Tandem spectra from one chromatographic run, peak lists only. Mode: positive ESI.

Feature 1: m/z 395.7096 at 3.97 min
#peak_mz, Height
217.1341, 100
136.0747, 96
245.1275, 64
110.0711, 56
120.0796, 49
229.1549, 49
233.1277, 46
261.1237, 44
183.0906, 32
252.1492, 27

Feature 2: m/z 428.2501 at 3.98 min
#peak_mz, Height
298.1745, 100
130.0645, 77
197.1283, 66
199.1073, 60
397.2424, 53
171.1125, 43
263.1386, 39
169.1338, 39
169.0754, 38
296.1953, 37

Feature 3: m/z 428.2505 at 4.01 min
#peak_mz, Height
298.1753, 100
197.1286, 65
199.1064, 55
397.2432, 51
263.1395, 46
169.1339, 37
171.1134, 31
296.1949, 29
130.0657, 28
299.1790, 24

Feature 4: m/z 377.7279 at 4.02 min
#peak_mz, Height
197.1285, 100
169.1332, 58
296.1967, 43
263.1383, 22
199.1427, 13
170.1373, 10
282.1876, 9
171.1468, 9
294.1780, 9
184.1369, 9

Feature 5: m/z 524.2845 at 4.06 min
#peak_mz, Height
215.1382, 100
310.1530, 99
169.0751, 67
395.2269, 67
282.1587, 66
181.0968, 56
225.1369, 54
266.1266, 48
411.2029, 41
130.0644, 29

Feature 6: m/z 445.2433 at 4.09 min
#peak_mz, Height
136.0754, 100
229.1547, 77
217.1331, 55
245.1284, 42
235.1434, 33
155.0820, 29
286.1756, 22
383.2285, 21
127.0873, 15
218.1351, 12

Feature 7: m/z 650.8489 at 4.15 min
#peak_mz, Height
230.1127, 100
217.1332, 60
213.0845, 44
201.1238, 42
244.1283, 38
183.1494, 37
211.1424, 37
173.1286, 35
136.0762, 33
337.2205, 33

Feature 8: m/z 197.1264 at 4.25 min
#peak_mz, Height
181.0746, 100
182.0842, 57
154.0677, 32
169.0761, 25
130.0618, 17
170.0834, 16
186.0324, 16
173.0308, 16
155.0690, 13
137.0932, 11

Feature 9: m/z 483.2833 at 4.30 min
#peak_mz, Height
136.0753, 100
256.2384, 82
470.3700, 51
381.2829, 36
471.3738, 19
297.2639, 18
399.2935, 14
187.0699, 13
91.0542, 13
355.2673, 13

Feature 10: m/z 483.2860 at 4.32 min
#peak_mz, Height
136.0748, 100
256.2372, 97
470.3675, 62
381.2841, 38
399.2915, 28
187.0718, 22
355.3010, 21
170.0438, 17
235.1407, 17
257.2410, 17

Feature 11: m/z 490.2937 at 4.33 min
#peak_mz, Height
136.0753, 100
256.2367, 68
200.1030, 50
470.3646, 43
201.0873, 34
355.2713, 31
218.1128, 21
398.3165, 21
237.1206, 21
297.2618, 21

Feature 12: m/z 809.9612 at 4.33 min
#peak_mz, Height
360.1907, 100
263.1389, 37
361.1924, 25
264.1398, 11
200.1406, 7
195.1140, 7
638.3468, 6
308.1982, 5
362.1920, 5
228.1319, 5

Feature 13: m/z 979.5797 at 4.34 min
#peak_mz, Height
979.5808, 100
244.1271, 14
977.5630, 13
360.1947, 10
229.1551, 10
211.1424, 9
314.1768, 8
326.2103, 7
977.4326, 7
263.1423, 7

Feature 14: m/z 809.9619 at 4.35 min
#peak_mz, Height
360.1909, 100
263.1385, 49
361.1938, 25
264.1417, 12
200.1391, 9
638.3517, 9
228.1341, 8
195.1115, 7
169.1334, 7
126.0551, 6

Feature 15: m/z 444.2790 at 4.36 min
#peak_mz, Height
228.2072, 100
256.2380, 87
297.2650, 48
367.2723, 39
187.0735, 38
170.0452, 34
353.2517, 28
197.1302, 28
239.2055, 28
357.2830, 27

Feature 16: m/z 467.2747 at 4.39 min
#peak_mz, Height
256.2379, 100
136.0755, 44
433.7697, 21
257.2436, 21
367.2677, 20
266.1608, 20
438.3457, 17
254.2536, 16
369.7456, 15
411.2620, 15

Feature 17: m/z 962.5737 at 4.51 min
#peak_mz, Height
962.5748, 100
256.2382, 61
257.2404, 9
943.5535, 6
706.3390, 4
944.5677, 3

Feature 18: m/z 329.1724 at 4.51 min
#peak_mz, Height
256.2364, 100
107.0491, 28
185.0706, 25
167.0594, 23
195.0582, 17
254.2603, 13
181.0283, 10
108.0525, 9
257.2373, 9
236.0813, 9

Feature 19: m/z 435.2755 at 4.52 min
#peak_mz, Height
256.2383, 100
381.2843, 35
257.2423, 18
197.1265, 12
254.2584, 10
297.2642, 9
382.2880, 9
363.2744, 9
280.2366, 8
168.1433, 7

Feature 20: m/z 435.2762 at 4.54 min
#peak_mz, Height
256.2379, 100
381.2845, 31
257.2409, 16
254.2579, 11
197.1274, 10
363.2733, 9
382.2865, 9
191.1467, 8
297.2635, 8
280.2363, 8

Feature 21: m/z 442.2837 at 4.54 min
#peak_mz, Height
256.2376, 100
381.2847, 26
257.2419, 15
228.2072, 11
191.1465, 11
280.2381, 9
254.2588, 8
168.1429, 8
201.0865, 8
382.2870, 7

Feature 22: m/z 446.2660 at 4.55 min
#peak_mz, Height
256.2375, 100
257.2409, 20
446.2662, 18
410.7428, 8
381.2828, 7
366.2409, 6
354.2259, 5
228.2062, 5
411.2512, 4
402.2313, 4

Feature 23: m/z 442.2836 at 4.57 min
#peak_mz, Height
256.2373, 100
381.2855, 47
257.2406, 16
254.2578, 14
363.2757, 11
382.2867, 10
171.1476, 10
168.1427, 9
155.1180, 7
182.1401, 7

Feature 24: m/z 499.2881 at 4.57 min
#peak_mz, Height
256.2384, 100
499.2884, 35
257.2413, 16
463.7705, 9
136.0761, 8
381.2858, 7
464.2702, 6

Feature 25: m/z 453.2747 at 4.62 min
#peak_mz, Height
256.2388, 100
257.2412, 20
453.2746, 20
381.2859, 7
417.7562, 6

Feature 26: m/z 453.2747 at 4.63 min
#peak_mz, Height
256.2386, 100
453.2751, 21
257.2409, 20
381.2853, 7
417.7565, 6

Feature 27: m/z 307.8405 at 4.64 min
#peak_mz, Height
256.2374, 100
257.2416, 20
254.2610, 11
200.0774, 9
232.1063, 8
152.9969, 8
184.1773, 8
181.0292, 7
298.1061, 7
206.0946, 7

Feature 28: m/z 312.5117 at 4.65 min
#peak_mz, Height
256.2381, 100
167.0592, 72
185.0717, 71
213.0669, 41
195.0542, 18
197.1280, 13
181.0260, 13
257.2390, 12
268.1045, 12
296.0994, 9

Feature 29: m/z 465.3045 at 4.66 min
#peak_mz, Height
256.2375, 100
381.2835, 49
399.2962, 24
257.2404, 22
201.0870, 21
184.0595, 19
280.1444, 18
297.2639, 17
191.1441, 17
124.0390, 17

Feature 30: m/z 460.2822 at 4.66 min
#peak_mz, Height
256.2378, 100
460.2834, 29
257.2405, 20
424.7617, 10
381.2877, 8
280.1431, 6
425.2641, 5
421.2011, 4
363.2705, 4
451.2724, 4

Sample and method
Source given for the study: environmental samples
MS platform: maXis
Preparation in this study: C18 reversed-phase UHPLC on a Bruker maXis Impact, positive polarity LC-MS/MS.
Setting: cave
Material: bacterial isolate
Study: Cave Bacteria Metabolic Profiling
Accession: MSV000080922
